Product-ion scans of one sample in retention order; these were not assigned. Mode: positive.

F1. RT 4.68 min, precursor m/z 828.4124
mz|Relative intensity
105.074|36
134.108|34
140.103|73
182.023|100
293.085|37
307.017|77
353.027|62
535.264|85
541.081|38
553.288|51
606.307|36
650.351|54
663.300|44
668.335|42
710.228|36
744.343|38
768.234|42
811.479|43
825.476|42
825.984|44
826.260|42
826.480|60

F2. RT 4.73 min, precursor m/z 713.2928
mz|Relative intensity
165.097|12
189.092|16
211.058|12
307.134|22
418.479|13
431.118|26
432.129|13
433.222|14
435.112|13
555.376|12
560.323|18
576.168|16
577.147|16
629.426|14
633.193|74
634.198|28
635.193|46
677.184|100
678.181|36
679.180|37
680.175|34
693.653|13

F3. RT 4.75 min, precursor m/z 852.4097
mz|Relative intensity
193.986|18
244.133|9
377.124|10
403.128|13
405.139|8
410.080|17
452.346|8
580.307|7
581.080|7
746.233|13
756.253|35
758.256|10
790.220|31
791.223|20
792.231|49
793.232|17
794.235|22
795.234|11
796.243|15
816.276|9
850.241|100
850.438|7

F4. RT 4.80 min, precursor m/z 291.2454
mz|Relative intensity
48.966|71
109.064|81
142.122|92
143.077|83
144.097|70
165.053|75
167.054|70
175.025|70
177.135|98
187.110|65
193.122|100
204.086|79
219.868|81
220.069|70
225.008|68
230.121|67
233.134|76
249.180|78
250.048|87
250.117|70
264.936|68
277.232|83

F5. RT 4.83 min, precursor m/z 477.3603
mz|Relative intensity
136.004|38
142.124|47
143.036|38
164.015|40
202.042|40
203.859|39
248.891|43
283.935|40
304.161|42
312.266|41
341.180|63
343.197|100
345.212|45
348.017|38
370.146|41
385.167|44
391.211|38
398.185|38
403.248|38
419.220|38
436.694|65
436.956|39

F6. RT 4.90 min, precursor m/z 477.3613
mz|Relative intensity
90.978|59
105.076|55
119.083|49
199.085|45
219.128|51
229.074|52
238.021|46
239.094|93
248.138|49
257.104|81
262.019|53
275.126|100
287.709|46
308.151|49
317.105|46
318.183|62
325.139|45
326.170|56
340.087|46
341.181|72
345.222|53
449.275|51

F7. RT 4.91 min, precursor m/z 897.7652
mz|Relative intensity
239.094|65
240.096|12
245.104|5
257.103|58
258.107|6
271.117|7
275.115|18
307.156|60
308.158|10
325.166|53
326.168|9
331.183|14
343.178|29
439.236|26
507.297|37
508.302|8
575.357|12
611.380|100
612.384|28
613.386|6
617.399|7
861.266|7

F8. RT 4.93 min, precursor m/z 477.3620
mz|Relative intensity
143.980|39
156.077|42
194.091|38
211.049|42
239.094|82
264.126|47
275.114|69
308.147|40
314.142|48
329.176|45
332.754|41
343.198|42
344.062|41
344.191|37
385.168|37
392.198|38
417.180|100
439.313|39
443.355|41
473.292|50
474.292|43
475.468|62

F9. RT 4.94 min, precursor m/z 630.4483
mz|Relative intensity
147.120|16
157.103|19
169.014|16
206.092|15
216.075|15
216.103|29
230.120|15
239.086|21
249.943|17
269.183|15
296.984|14
300.289|19
302.241|15
342.190|16
347.682|40
365.158|16
368.179|20
503.221|30
517.245|16
544.256|100
545.256|37
628.313|21

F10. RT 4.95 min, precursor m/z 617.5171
mz|Relative intensity
116.988|5
159.041|6
173.049|6
210.146|8
216.112|9
224.163|16
233.109|5
237.072|29
238.073|11
245.111|20
257.110|21
258.113|12
261.096|5
313.175|14
325.173|5
331.184|100
332.187|45
334.190|5
350.156|10
351.167|9
355.256|7
364.178|6

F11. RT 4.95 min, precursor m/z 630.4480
mz|Relative intensity
111.076|21
157.995|20
159.029|19
209.068|25
216.101|87
217.103|24
237.073|27
263.978|21
309.201|24
347.162|25
413.216|25
414.441|20
417.159|22
434.168|20
435.203|23
436.202|21
439.196|21
544.260|100
545.252|28
546.266|32
627.329|29
628.304|43

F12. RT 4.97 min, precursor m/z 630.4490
mz|Relative intensity
134.094|12
143.005|11
216.101|100
217.104|39
226.099|14
234.119|17
239.086|11
309.203|14
347.163|22
348.104|12
359.223|12
366.187|13
392.199|14
413.218|54
414.229|19
417.148|24
435.192|20
503.226|13
544.252|92
545.265|33
546.259|13
628.315|72

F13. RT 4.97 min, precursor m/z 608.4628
mz|Relative intensity
209.073|19
221.084|12
225.148|14
226.102|42
229.072|20
239.094|100
240.097|20
257.105|68
258.109|12
275.115|29
282.126|17
283.128|12
307.156|80
308.158|18
324.147|15
325.167|74
326.168|12
332.652|18
343.177|27
344.179|16
467.266|18
580.345|14

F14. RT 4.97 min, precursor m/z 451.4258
mz|Relative intensity
147.118|21
165.131|21
168.103|25
184.136|22
199.137|28
217.193|26
229.075|27
235.164|21
235.199|34
239.093|64
251.203|24
257.101|24
264.207|21
307.155|42
325.166|42
331.253|37
388.281|27
415.319|63
417.331|22
433.331|100
434.335|64
435.340|57

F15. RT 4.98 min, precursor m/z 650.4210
mz|Relative intensity
121.105|65
173.029|74
251.094|61
251.200|71
253.188|71
296.148|61
306.104|75
310.096|79
313.169|60
320.099|82
321.157|65
331.184|100
348.060|63
355.266|63
363.247|61
364.215|61
390.135|95
433.183|75
435.200|61
523.209|64
544.301|68
647.301|97

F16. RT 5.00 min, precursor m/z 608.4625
mz|Relative intensity
111.079|19
211.061|24
225.072|13
225.148|15
226.098|34
227.097|14
229.073|28
239.094|100
257.104|98
258.106|13
269.107|16
275.112|40
282.126|36
307.156|62
323.651|24
324.152|17
325.167|95
332.656|23
343.178|30
467.267|21
495.263|15
580.353|22

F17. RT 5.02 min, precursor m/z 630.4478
mz|Relative intensity
134.096|6
172.110|4
206.114|6
209.074|8
216.100|100
217.104|23
226.102|6
234.108|5
239.094|4
244.132|10
245.137|4
332.111|4
339.212|6
342.184|4
347.157|6
413.221|48
414.223|13
415.207|4
544.254|15
545.260|5
560.244|4
628.316|86

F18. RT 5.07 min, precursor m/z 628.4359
mz|Relative intensity
134.096|6
155.025|6
172.132|6
183.097|5
206.117|6
207.097|14
209.073|10
210.076|5
216.101|100
217.104|25
224.164|6
226.099|14
229.071|7
244.131|11
309.206|5
313.175|5
339.213|5
340.209|6
347.197|7
413.221|45
414.224|6
415.213|5

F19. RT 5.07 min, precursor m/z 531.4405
mz|Relative intensity
167.076|10
198.103|10
200.179|11
237.155|10
254.996|10
263.136|9
269.202|9
274.178|9
280.015|9
292.179|18
308.217|14
309.238|10
322.940|10
331.184|9
386.225|16
403.227|10
404.239|100
405.031|9
405.244|43
406.242|15
473.578|9
490.248|13

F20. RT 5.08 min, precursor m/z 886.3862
mz|Relative intensity
313.172|31
359.143|6
403.127|6
410.083|13
581.071|8
583.079|8
599.385|5
600.399|6
732.176|5
746.228|10
747.233|6
790.222|100
791.223|40
792.215|54
793.214|17
794.212|5
826.193|7
828.191|7
850.239|27
851.242|16
852.238|14
853.238|9

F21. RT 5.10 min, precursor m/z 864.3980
mz|Relative intensity
140.106|50
153.993|100
172.003|28
182.025|82
192.133|31
200.035|66
200.128|45
250.992|25
335.013|35
343.189|34
353.025|40
354.023|34
371.035|47
483.047|31
519.021|25
575.361|53
580.171|40
581.182|25
710.192|26
768.228|39
808.190|26
824.223|25

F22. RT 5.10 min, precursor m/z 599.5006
mz|Relative intensity
100.110|7
142.118|17
148.095|7
166.088|8
168.103|11
207.097|19
207.128|8
208.100|21
210.117|7
210.143|9
296.186|8
309.202|67
310.160|8
310.205|85
311.211|14
313.173|24
324.177|100
325.181|21
329.087|6
331.182|12
405.107|7
437.264|8

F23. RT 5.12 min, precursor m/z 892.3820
mz|Relative intensity
211.063|17
229.073|12
307.156|13
325.167|12
343.177|9
410.078|9
412.078|13
611.384|12
748.227|13
790.218|20
791.224|27
792.220|100
793.222|56
794.218|35
795.213|9
851.246|15
852.233|20
853.239|19
854.238|13
888.214|84
889.218|72
890.214|84

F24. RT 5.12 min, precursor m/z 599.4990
mz|Relative intensity
168.099|15
169.101|18
207.100|43
208.102|34
210.146|31
221.082|10
224.162|20
228.156|15
229.080|14
289.247|10
309.201|100
310.164|33
310.207|70
311.207|26
313.172|77
314.180|16
315.193|12
324.176|66
325.184|31
439.747|11
596.331|14
597.340|19

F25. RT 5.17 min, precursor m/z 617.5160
mz|Relative intensity
199.072|7
207.101|10
210.149|19
217.082|10
224.161|44
229.080|66
230.083|10
237.070|12
263.115|6
285.143|11
309.198|28
312.141|6
313.172|31
329.133|7
329.162|8
331.183|100
332.186|33
333.198|19
347.181|7
350.165|8
463.297|7
489.216|7

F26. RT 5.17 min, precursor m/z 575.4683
mz|Relative intensity
91.050|7
121.103|7
173.024|7
201.075|7
207.102|12
210.148|11
211.063|10
231.999|7
237.085|7
277.122|7
286.142|7
289.155|15
291.193|100
292.193|24
301.134|7
309.200|12
323.133|8
323.203|13
325.171|9
432.223|7
432.664|7
560.351|8

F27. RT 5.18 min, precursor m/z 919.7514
mz|Relative intensity
211.062|49
227.054|32
229.073|41
263.053|24
313.168|43
331.156|24
331.180|33
349.169|34
365.112|24
405.160|54
406.165|38
423.180|24
424.142|24
502.247|27
597.348|27
598.356|35
611.394|39
615.358|26
633.363|100
634.365|26
639.372|51
677.973|30

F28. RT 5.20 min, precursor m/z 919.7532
mz|Relative intensity
131.085|24
211.065|29
217.038|25
271.115|24
279.030|37
305.000|24
313.169|37
325.169|26
347.156|26
348.156|26
353.166|24
362.962|24
453.960|26
479.259|24
501.244|46
505.195|24
597.327|27
633.365|100
634.370|62
637.348|26
639.373|33
865.959|25

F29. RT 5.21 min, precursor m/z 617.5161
mz|Relative intensity
194.002|10
210.148|42
220.169|11
224.163|42
225.164|15
227.970|12
229.083|24
230.084|10
233.872|11
237.073|16
245.112|11
273.016|10
329.151|10
331.184|100
332.187|32
363.190|10
364.166|11
391.092|11
445.129|10
495.722|12
505.227|11
593.142|10

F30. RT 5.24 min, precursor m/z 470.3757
mz|Relative intensity
121.063|64
123.117|70
141.998|62
176.089|66
187.159|62
228.155|69
258.065|64
266.089|59
304.955|64
364.070|60
371.029|59
375.084|94
381.225|60
390.269|68
390.297|60
402.991|61
410.278|100
421.158|83
422.162|60
423.163|59
459.736|61
468.262|89

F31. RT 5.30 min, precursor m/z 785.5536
mz|Relative intensity
184.000|44
185.038|45
226.949|44
231.175|43
277.065|48
305.125|46
308.150|46
325.192|45
430.138|49
471.264|45
497.171|55
536.298|61
569.090|49
601.077|43
643.177|44
668.962|46
690.482|44
699.416|54
708.794|47
746.609|55
782.357|100
783.362|52

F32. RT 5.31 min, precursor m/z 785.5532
mz|Relative intensity
126.055|71
156.139|69
165.089|63
209.111|71
230.174|61
254.113|66
304.125|71
305.369|63
351.126|61
351.875|71
446.141|80
446.292|67
536.243|67
563.318|61
617.290|69
662.287|61
679.166|63
714.660|63
767.206|66
768.490|87
782.435|100
785.553|63

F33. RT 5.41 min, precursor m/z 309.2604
mz|Relative intensity
110.000|12
121.060|16
138.069|12
145.105|10
149.090|18
152.943|13
153.046|10
177.122|24
194.127|24
195.098|16
207.098|100
208.096|13
223.131|15
235.128|69
236.132|10
248.978|10
261.066|11
265.182|15
268.223|14
291.191|25
295.228|11
307.224|13

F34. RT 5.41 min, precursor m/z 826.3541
mz|Relative intensity
236.044|8
403.130|14
410.078|19
412.073|8
491.270|11
532.313|8
535.279|13
550.332|9
553.286|19
554.289|9
581.073|7
602.159|9
732.180|9
746.226|13
747.222|19
789.743|8
790.220|100
791.216|46
792.219|35
793.224|14
794.231|10
822.453|8

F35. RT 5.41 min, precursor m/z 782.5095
mz|Relative intensity
157.061|36
181.100|31
182.055|31
209.013|31
215.087|31
231.054|34
274.149|35
313.201|32
314.134|55
325.182|48
344.155|36
455.209|33
456.229|41
527.222|31
678.379|31
735.468|33
738.335|36
738.650|39
764.342|100
765.337|47
765.370|56
780.248|36

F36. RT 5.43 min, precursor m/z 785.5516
mz|Relative intensity
90.971|8
109.100|9
206.092|8
249.038|8
249.154|10
250.107|8
276.887|10
305.126|9
314.129|16
359.132|9
368.126|9
393.226|8
408.917|8
411.194|10
455.203|15
554.267|9
569.228|8
571.271|9
587.634|10
765.352|10
782.361|100
783.368|37

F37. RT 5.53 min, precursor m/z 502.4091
mz|Relative intensity
105.005|31
150.033|31
187.077|39
208.154|37
227.126|35
228.162|33
237.094|35
241.202|32
243.973|31
288.925|35
306.211|36
309.125|45
310.116|37
315.158|33
340.160|31
357.805|30
368.201|36
410.264|50
422.917|45
442.295|100
462.483|33
484.273|44

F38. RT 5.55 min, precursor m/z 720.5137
mz|Relative intensity
99.041|32
215.104|24
221.167|28
274.148|28
295.158|26
308.227|28
348.204|41
358.149|50
382.115|24
400.198|30
400.306|24
404.245|25
431.236|36
432.245|27
443.285|92
447.116|24
513.205|31
558.352|100
646.260|27
664.891|27
672.326|25
677.102|30

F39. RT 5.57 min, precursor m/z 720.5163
mz|Relative intensity
151.048|39
177.168|40
189.170|40
209.047|37
216.108|44
277.184|38
290.132|50
312.121|100
320.675|46
377.233|44
391.177|43
403.230|53
405.093|39
407.251|39
431.245|77
443.288|54
453.301|42
491.088|44
540.272|54
550.524|40
558.349|69
717.288|39

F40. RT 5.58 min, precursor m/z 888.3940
mz|Relative intensity
227.960|19
366.084|22
410.077|76
412.077|28
446.056|18
545.346|29
548.816|22
581.077|28
583.074|26
607.344|53
734.166|19
790.221|100
791.226|41
792.225|47
793.225|51
794.221|18
795.234|26
828.214|32
850.234|21
850.253|19
852.251|20
886.224|38

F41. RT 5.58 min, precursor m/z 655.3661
mz|Relative intensity
369.194|21
383.197|22
402.231|21
410.216|24
436.329|22
489.191|26
492.403|23
497.219|25
505.225|23
521.219|34
524.199|22
532.194|21
539.234|26
541.268|40
553.210|85
568.234|100
569.243|44
580.193|42
595.224|23
596.231|46
616.414|23
636.370|22

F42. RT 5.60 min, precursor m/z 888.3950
mz|Relative intensity
250.146|13
403.126|11
405.147|10
410.081|43
412.075|15
470.051|10
545.344|23
583.103|9
607.339|12
608.335|10
746.220|16
790.217|63
791.224|35
792.219|37
793.222|20
796.240|9
828.193|15
850.239|12
851.245|10
852.252|22
853.244|10
886.215|100

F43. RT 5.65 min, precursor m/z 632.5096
mz|Relative intensity
155.071|17
168.106|16
210.149|35
224.162|43
225.170|17
232.137|16
237.072|100
237.106|20
238.072|24
253.071|27
264.155|26
272.128|17
287.108|17
307.165|22
318.164|17
350.157|48
364.173|57
478.258|20
516.356|24
589.226|18
626.245|18
630.329|59

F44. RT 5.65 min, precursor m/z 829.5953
mz|Relative intensity
168.041|21
218.921|21
226.954|39
243.940|22
257.116|21
271.118|21
383.294|22
392.194|42
433.910|21
444.196|21
471.984|25
496.279|27
533.081|22
535.275|60
551.322|26
553.288|28
606.303|23
627.302|21
679.372|23
785.405|49
826.464|100
827.474|75

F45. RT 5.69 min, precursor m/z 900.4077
mz|Relative intensity
257.103|9
403.134|11
424.097|9
543.291|13
591.260|12
595.093|12
595.351|9
636.399|13
760.255|12
792.194|10
803.127|8
804.239|100
805.238|21
806.231|59
807.241|21
808.244|19
824.586|10
840.213|11
864.255|29
865.265|19
866.251|20
898.443|14

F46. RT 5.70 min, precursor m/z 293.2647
mz|Relative intensity
99.041|29
149.020|14
154.947|15
160.134|46
164.107|14
167.080|15
186.062|43
186.141|15
188.073|17
190.098|14
190.167|16
197.151|15
217.115|14
219.164|15
229.078|17
237.218|15
247.162|15
263.016|14
273.217|16
285.110|17
287.947|16
291.191|100

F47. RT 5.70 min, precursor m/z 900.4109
mz|Relative intensity
196.043|14
309.246|11
403.126|11
424.096|21
426.097|12
427.098|12
595.084|10
732.188|12
760.247|10
804.235|100
805.238|67
806.230|42
807.240|21
808.238|18
840.219|12
841.234|12
842.192|14
864.253|54
865.271|26
866.259|22
867.266|12
898.451|15

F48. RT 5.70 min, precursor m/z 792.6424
mz|Relative intensity
130.140|42
304.213|41
315.008|44
351.134|48
403.264|100
475.299|46
477.236|48
502.337|72
525.332|42
546.312|82
547.332|60
564.336|75
564.386|46
638.352|40
647.809|41
661.394|45
669.297|39
679.415|63
683.332|40
745.104|51
748.455|43
749.459|59

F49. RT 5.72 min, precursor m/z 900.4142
mz|Relative intensity
403.134|15
424.094|16
595.091|14
596.116|8
760.243|9
761.239|9
763.238|13
790.211|8
804.236|100
805.238|53
806.234|58
807.237|21
808.228|9
809.238|9
840.207|10
841.218|9
842.221|13
864.253|42
865.262|21
866.256|48
867.254|8
898.445|11

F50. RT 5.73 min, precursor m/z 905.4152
mz|Relative intensity
424.093|11
425.097|9
426.093|9
595.111|7
734.175|10
762.239|7
804.234|34
805.239|36
806.232|58
807.237|22
808.238|21
810.228|8
842.209|9
864.256|15
865.254|13
866.248|20
867.258|25
868.249|14
869.238|7
901.235|27
902.234|100
903.236|48

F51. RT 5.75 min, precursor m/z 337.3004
mz|Relative intensity
101.955|100
109.095|58
125.015|71
126.070|69
147.078|58
158.958|58
167.077|66
179.964|69
182.953|86
183.082|94
187.119|62
200.050|85
206.110|65
223.129|83
253.141|69
258.271|77
265.137|60
291.166|62
293.115|58
306.156|68
320.919|63
335.212|69

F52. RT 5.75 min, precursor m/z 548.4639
mz|Relative intensity
107.092|63
161.055|54
197.061|54
220.178|65
236.060|56
252.192|61
281.085|52
341.127|52
354.134|58
400.279|80
416.294|56
418.819|56
428.274|100
430.279|56
447.315|63
460.302|82
477.322|52
492.099|57
503.215|62
515.720|65
516.336|61
517.334|65

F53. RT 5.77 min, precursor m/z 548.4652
mz|Relative intensity
149.058|20
196.093|19
196.134|19
220.929|21
252.203|19
306.204|36
308.211|25
316.187|22
362.099|18
374.187|17
401.285|33
422.754|19
428.275|100
429.279|31
442.178|18
454.791|17
460.301|31
461.782|17
494.844|18
501.819|18
516.331|55
517.332|19

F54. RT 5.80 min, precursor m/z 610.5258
mz|Relative intensity
100.111|16
139.076|7
156.135|8
169.084|10
210.115|7
210.145|19
229.071|8
243.086|7
272.084|7
296.181|13
306.996|8
324.178|100
325.180|23
327.183|12
337.236|8
356.264|9
359.891|11
438.266|8
458.111|8
509.215|9
577.556|8
579.112|10

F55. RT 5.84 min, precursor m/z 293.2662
mz|Relative intensity
140.056|16
142.134|14
158.965|14
160.131|24
213.128|15
222.149|15
226.120|15
229.165|15
232.815|16
235.205|15
239.094|16
243.101|14
246.068|19
252.105|14
273.188|14
273.224|19
274.088|48
277.216|25
278.987|16
283.091|75
284.094|17
291.192|100

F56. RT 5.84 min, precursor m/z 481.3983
mz|Relative intensity
123.116|7
140.101|6
212.078|7
239.103|6
247.083|5
269.115|6
324.964|6
327.188|6
337.081|5
343.203|9
344.203|10
345.216|17
346.218|7
403.275|6
423.151|6
439.079|5
441.124|6
443.151|5
478.279|5
478.906|5
479.288|100
479.370|7

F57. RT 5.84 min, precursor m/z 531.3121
mz|Relative intensity
206.046|12
234.085|18
303.149|24
304.155|13
347.116|16
363.185|12
371.213|13
400.199|30
402.215|45
403.218|18
404.138|33
404.181|17
414.219|16
416.241|13
429.230|24
430.231|29
431.221|13
467.018|12
487.216|100
488.218|52
489.211|13
490.218|18

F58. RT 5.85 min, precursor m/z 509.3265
mz|Relative intensity
65.077|18
95.050|13
116.019|13
131.024|13
166.034|52
183.058|21
184.041|100
185.073|13
196.167|13
212.055|16
213.073|14
218.025|21
226.984|13
269.040|17
270.047|13
314.061|27
316.087|17
316.149|14
394.867|14
427.221|37
491.218|28
492.215|23

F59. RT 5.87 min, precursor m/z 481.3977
mz|Relative intensity
109.097|7
121.064|7
140.981|7
147.111|8
165.095|9
183.036|7
193.048|8
235.095|8
235.129|8
247.963|9
303.034|10
305.130|7
309.170|7
343.197|23
345.209|19
356.137|8
357.088|7
429.710|7
435.159|8
450.270|8
454.252|8
479.286|100

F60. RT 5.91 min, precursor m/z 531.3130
mz|Relative intensity
179.056|10
304.154|7
331.142|9
333.109|8
347.127|8
348.122|9
386.135|12
400.197|9
402.217|42
403.221|17
404.140|22
414.215|28
429.229|28
430.227|13
445.164|8
487.215|100
488.217|28
490.215|9
528.320|7
529.319|7

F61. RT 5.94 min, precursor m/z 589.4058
mz|Relative intensity
96.044|50
158.096|45
180.047|80
198.055|68
199.057|49
232.166|43
246.023|48
261.095|44
286.118|60
314.947|53
332.185|45
384.183|45
397.342|50
401.107|44
404.066|48
435.167|48
441.234|61
442.235|49
484.448|43
526.673|54
544.351|44
589.401|100

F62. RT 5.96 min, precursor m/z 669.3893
mz|Relative intensity
229.074|22
313.212|23
371.161|29
439.149|22
487.206|22
507.374|23
511.264|24
523.193|47
525.212|23
536.198|24
539.228|60
540.233|32
552.229|29
553.199|41
554.208|23
555.309|22
568.232|80
569.238|38
570.236|24
595.258|35
639.270|25
669.382|100

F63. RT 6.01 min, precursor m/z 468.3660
mz|Relative intensity
147.118|57
182.065|79
187.007|83
197.054|63
215.087|63
223.202|71
232.927|62
276.962|57
302.112|58
308.062|64
328.051|61
330.908|66
343.172|58
352.237|58
357.195|67
365.145|67
367.222|100
408.252|97
428.238|83
434.162|67
438.939|68
461.673|62

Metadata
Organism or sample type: Cyanobacteria
Acquired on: maXis
Study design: A library of chromatographic fractions from cyanobacteria collections was profiled by LC-MS/MS for molecular networking and natural product discovery. Runs are plate-well fractions plus DMSO and solvent blanks; no treatment comparison is designed.
Preparation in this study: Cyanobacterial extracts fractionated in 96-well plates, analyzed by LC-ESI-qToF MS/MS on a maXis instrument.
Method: LC-ESI-qToF MS/MS, maXis
Dataset: Cyanobacteria
